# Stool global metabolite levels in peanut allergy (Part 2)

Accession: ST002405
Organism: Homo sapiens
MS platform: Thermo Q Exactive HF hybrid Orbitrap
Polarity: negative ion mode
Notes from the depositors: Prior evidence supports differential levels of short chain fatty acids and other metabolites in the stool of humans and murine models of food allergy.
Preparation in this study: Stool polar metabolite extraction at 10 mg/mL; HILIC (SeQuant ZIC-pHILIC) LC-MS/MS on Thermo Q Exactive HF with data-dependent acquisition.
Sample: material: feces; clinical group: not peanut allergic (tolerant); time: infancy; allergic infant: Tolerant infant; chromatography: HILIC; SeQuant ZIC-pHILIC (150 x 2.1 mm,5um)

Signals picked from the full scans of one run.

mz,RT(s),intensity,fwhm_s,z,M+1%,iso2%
74.9666,1649,9.7e4,13,-,-,-
138.9906,1649,4.7e4,7,-,-,-
176.0711,1649,4.7e4,92,-,-,-
233.1547,1649,4.2e4,30,-,-,-
102.0551,1649,4.1e4,22,-,-,-
140.9781,1650,1.4e5,33,-,-,-
93.0003,1650,8.3e4,21,-,-,-
111.0190,1650,5.2e4,22,-,-,-
166.9359,1650,5.2e4,20,-,-,-
116.9817,1651,2.7e5,18,-,-,-
123.9797,1651,1.0e5,14,-,-,-
184.9288,1651,7.5e4,22,-,-,-
92.0334,1651,4.9e4,22,-,-,-
161.9568,1651,3.9e4,44,-,-,-
101.0598,1653,7.6e4,33,-,-,-
179.9289,1653,5.6e4,26,-,-,-
620.7118,1653,4.7e4,8,-,-,-
156.9388,1654,2.0e5,51,-,-,-
97.9828,1654,1.8e5,19,-,-,-
382.8436,1654,1.2e5,29,-,-,-
117.0183,1654,7.5e4,16,-,-,-
414.7660,1654,5.6e4,24,-,-,-
72.9800,1654,4.6e4,12,-,-,-
300.3544,1654,4.2e4,9,-,-,-
154.9500,1654,4.2e4,18,-,-,-
202.9010,1654,4.1e4,12,-,-,-
218.9136,1655,1.4e5,24,-,-,-
254.8627,1655,1.3e5,35,-,-,-
123.9797,1655,1.2e5,15,-,-,-
240.8571,1655,1.0e5,21,-,-,-
89.0381,1655,9.0e4,14,-,-,-
520.7558,1655,8.3e4,27,-,-,-
278.8516,1655,6.2e4,26,-,-,-
574.6854,1655,6.0e4,18,-,-,-
138.9908,1655,5.1e4,7,-,-,-
440.7693,1655,5.0e4,14,-,-,-
614.6387,1655,4.2e4,8,-,-,-
302.8578,1655,4.0e4,18,-,-,-
182.9098,1657,2.7e5,27,-,-,-
498.7747,1657,2.2e5,20,-,-,-
